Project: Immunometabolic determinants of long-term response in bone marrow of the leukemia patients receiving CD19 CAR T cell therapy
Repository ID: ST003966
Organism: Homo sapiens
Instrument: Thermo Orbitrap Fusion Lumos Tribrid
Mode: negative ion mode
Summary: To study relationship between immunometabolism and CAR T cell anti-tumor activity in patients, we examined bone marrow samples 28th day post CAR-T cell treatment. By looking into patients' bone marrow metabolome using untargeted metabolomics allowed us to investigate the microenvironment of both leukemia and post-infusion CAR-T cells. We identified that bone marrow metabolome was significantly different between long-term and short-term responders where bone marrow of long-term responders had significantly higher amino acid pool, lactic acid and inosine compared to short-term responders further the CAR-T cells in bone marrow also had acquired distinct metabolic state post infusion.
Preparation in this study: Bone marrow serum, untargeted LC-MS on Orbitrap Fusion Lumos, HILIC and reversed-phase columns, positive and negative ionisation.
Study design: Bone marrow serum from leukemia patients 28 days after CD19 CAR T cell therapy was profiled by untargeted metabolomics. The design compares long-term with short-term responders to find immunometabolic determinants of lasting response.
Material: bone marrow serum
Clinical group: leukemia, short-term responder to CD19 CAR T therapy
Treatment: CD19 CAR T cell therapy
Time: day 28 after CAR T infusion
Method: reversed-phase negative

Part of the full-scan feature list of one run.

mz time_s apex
736.2623 609 8.7e5
578.3024 609 8.5e5
660.2621 609 7.6e5
691.2555 609 3.7e5
879.5954 609 3.4e5
771.5737 609 2.5e5
609.0381 609 2.5e5
857.6091 610 5.3e5
625.0506 610 2.5e5
265.0102 610 2.4e5
433.0300 610 2.4e5
339.2542 610 4.2e5
479.3382 610 3.3e5
777.5487 611 6.0e5
621.0373 611 2.5e5
340.8595 611 8.0e5
148.9188 611 5.0e5
424.9869 611 2.3e5
816.5763 612 4.0e5
375.0260 612 2.8e5
978.5112 612 2.4e5
260.9162 612 2.3e5
470.9890 612 2.2e5
478.2942 613 1.2e6
342.8552 613 1.2e6
102.9335 613 7.4e5
878.5919 613 6.5e5
417.0365 613 3.8e5
571.0209 613 3.3e5
364.9858 613 2.9e5
503.0337 613 2.7e5
974.4921 613 2.7e5
551.0143 613 2.7e5
449.0433 613 2.6e5
422.9901 613 2.3e5
164.9969 613 2.1e5
216.9895 613 2.0e5
812.5812 613 5.1e5
770.5698 613 4.3e5
567.0079 613 3.0e5
490.7863 613 2.9e5
525.0558 613 2.6e5
786.5662 613 2.3e5
219.8516 613 2.0e5
192.9288 614 1.3e6
832.5986 614 8.1e5
951.4912 614 6.0e5
343.8530 614 5.3e5
950.4914 614 4.0e5
975.4915 614 3.7e5
346.8322 614 3.2e5
801.5485 614 2.6e5
605.0252 614 2.5e5
194.9882 614 2.3e5
197.0031 614 2.3e5
341.8574 614 1.3e6
392.8378 614 8.0e5
293.1793 614 4.7e5
345.8343 614 3.3e5
325.1846 614 2.6e5
393.8356 615 4.8e5
148.9390 615 3.9e5
818.5445 615 2.6e5
557.4578 615 2.6e5
557.0053 615 2.5e5
121.0444 615 2.4e5
661.0314 616 2.8e5
555.0285 616 3.0e5
609.0180 616 2.3e5
577.4841 617 2.7e5
424.9872 617 2.3e5
128.9968 617 2.1e5
713.2617 617 1.3e6
636.2619 617 9.8e5
735.2430 617 3.8e5
553.0317 617 2.5e5
550.9958 617 2.4e5
712.2623 618 1.1e6
1083.6637 618 9.6e5
1321.8926 618 2.6e5
815.1865 618 2.4e5
190.9936 618 2.4e5
554.3021 618 1.1e6
279.2328 618 5.0e5
506.3157 619 7.4e5
667.2553 619 5.7e5
466.2941 619 4.7e5
103.9314 619 3.1e5
548.9990 619 2.5e5
953.5000 619 2.5e5
257.0038 620 2.1e5
617.0251 620 3.0e5
206.9883 620 2.3e5
554.3257 622 2.9e5
173.0030 622 2.1e5
515.0338 622 2.1e5
479.3383 622 5.0e5
571.0215 622 2.4e5
505.3538 624 6.0e5
164.9969 624 2.2e5
490.7861 624 2.2e5
977.5040 624 3.1e5
687.5452 624 2.3e5
525.0560 624 2.0e5
716.2936 625 3.8e5
425.3279 625 3.0e5
609.0387 625 3.0e5
375.0258 625 2.6e5
839.6006 625 2.3e5
793.5354 625 2.1e5
481.3537 625 1.2e6
509.0437 625 3.3e5
816.5320 625 3.2e5
395.0329 625 2.3e5
871.5512 625 2.3e5
253.0102 625 2.0e5
558.3335 626 4.5e5
640.2932 626 3.5e5
277.0099 626 2.4e5
571.0407 626 3.0e5
421.0297 626 2.8e5
503.0342 626 2.6e5
547.0020 626 2.5e5
548.9992 627 3.0e5
372.1429 627 2.6e5
495.0460 628 2.6e5
639.0285 628 2.2e5
330.9824 628 2.0e5
365.2697 628 1.3e6
243.0060 628 2.4e5
551.0148 628 2.3e5
216.9895 628 2.2e5
509.3444 629 1.3e6
636.3504 629 5.4e5
341.2698 629 4.7e5
671.2865 629 2.4e5
391.8398 629 7.8e5
369.3009 629 5.8e5
717.2928 629 4.3e5
567.0082 629 2.7e5
590.3469 630 3.0e5
424.9868 630 2.5e5
233.0042 631 2.2e5
559.0025 632 2.3e5
129.9363 632 2.0e5
507.2238 632 6.0e5
718.2922 632 2.7e5
449.0433 632 2.6e5
325.1844 632 2.5e5
328.9859 632 2.1e5
521.0437 633 2.7e5
571.0216 633 2.3e5
573.0373 634 3.0e5
575.0346 634 2.4e5
285.0164 634 2.3e5
381.0354 634 2.3e5
221.0040 634 2.2e5
407.0332 634 2.0e5
483.3694 636 1.1e6
552.3312 636 3.9e5
391.2854 637 1.0e6
462.2996 637 4.2e5
330.9823 637 2.9e5
465.0368 637 2.4e5
647.0517 637 3.1e5
557.0054 637 2.4e5
599.0352 638 2.9e5
514.9959 638 2.8e5
609.0385 638 2.5e5
839.6005 638 2.2e5
417.3017 638 6.7e5
470.9894 638 2.1e5
224.9981 639 2.4e5
553.0315 639 2.3e5
185.0031 639 2.2e5
491.3744 640 3.0e5
614.3470 640 4.5e5
615.0087 640 2.9e5
441.3590 641 1.1e6
467.3745 641 5.9e5
507.3691 641 2.9e5
551.0151 641 2.6e5
294.9823 641 2.5e5
639.0289 641 2.4e5
492.9928 641 2.3e5
538.9963 641 2.2e5
657.0558 641 2.1e5
258.9814 641 2.7e5
297.0168 641 2.6e5
327.0251 641 2.2e5
593.0245 641 2.0e5
437.3277 642 6.5e5
793.5364 642 2.8e5
414.9841 642 2.6e5
402.9841 642 2.0e5
526.9958 643 2.3e5
451.3434 644 4.0e5
178.2951 644 6.2e5
492.9933 644 2.3e5
509.3847 645 6.6e5
